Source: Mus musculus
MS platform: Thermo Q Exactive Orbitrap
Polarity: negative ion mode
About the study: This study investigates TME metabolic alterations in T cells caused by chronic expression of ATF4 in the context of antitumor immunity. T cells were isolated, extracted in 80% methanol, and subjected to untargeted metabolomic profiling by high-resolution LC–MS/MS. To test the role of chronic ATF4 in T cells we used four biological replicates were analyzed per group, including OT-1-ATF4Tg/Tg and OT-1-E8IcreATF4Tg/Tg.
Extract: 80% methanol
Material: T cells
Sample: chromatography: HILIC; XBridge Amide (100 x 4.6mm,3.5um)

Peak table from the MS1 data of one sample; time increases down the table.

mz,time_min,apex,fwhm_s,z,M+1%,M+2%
184.073,10.05,4.2e4,149,-,-,-
157.070,10.05,3.4e4,29,-,-,-
193.035,10.05,2.6e4,8,-,-,-
128.025,10.05,2.6e4,13,-,-,-
254.967,10.05,2.6e4,10,-,-,-
319.130,10.05,2.4e4,17,-,-,-
126.056,10.07,7.7e4,134,-,-,-
324.093,10.07,4.2e4,22,-,-,-
141.023,10.07,4.1e4,13,-,-,-
163.080,10.07,3.2e4,34,-,-,-
130.108,10.07,2.7e4,10,-,-,-
198.114,10.07,2.6e4,15,-,-,-
312.823,10.10,1.6e5,240,-,-,-
133.033,10.10,1.3e5,18,-,-,-
231.031,10.10,8.8e4,23,-,-,-
403.556,10.10,5.6e4,17,-,-,-
190.973,10.10,5.5e4,8,-,-,-
144.078,10.10,5.2e4,15,-,-,-
132.994,10.10,5.2e4,15,-,-,-
132.992,10.10,4.8e4,20,-,-,-
131.229,10.10,2.8e4,52,-,-,-
130.082,10.13,3.2e5,35,-,-,-
128.030,10.13,1.3e5,30,-,-,-
129.933,10.13,1.1e5,20,-,-,-
116.067,10.13,9.7e4,39,-,-,-
129.051,10.13,6.6e4,7,-,-,-
133.000,10.13,6.4e4,22,-,-,-
133.026,10.13,6.3e4,28,-,-,-
154.062,10.13,4.7e4,127,-,-,-
230.991,10.13,3.8e4,15,-,-,-
130.999,10.13,3.7e4,30,-,-,-
199.097,10.13,3.0e4,79,-,-,-
133.038,10.13,3.0e4,13,-,-,-
156.031,10.13,2.9e4,12,-,-,-
117.078,10.13,2.4e4,20,-,-,-
89.047,10.16,2.2e5,32,-,-,-
289.017,10.16,1.5e5,10,-,-,-
130.128,10.16,1.3e5,8,-,-,-
215.017,10.16,8.3e4,22,-,-,-
304.992,10.16,6.5e4,18,-,-,-
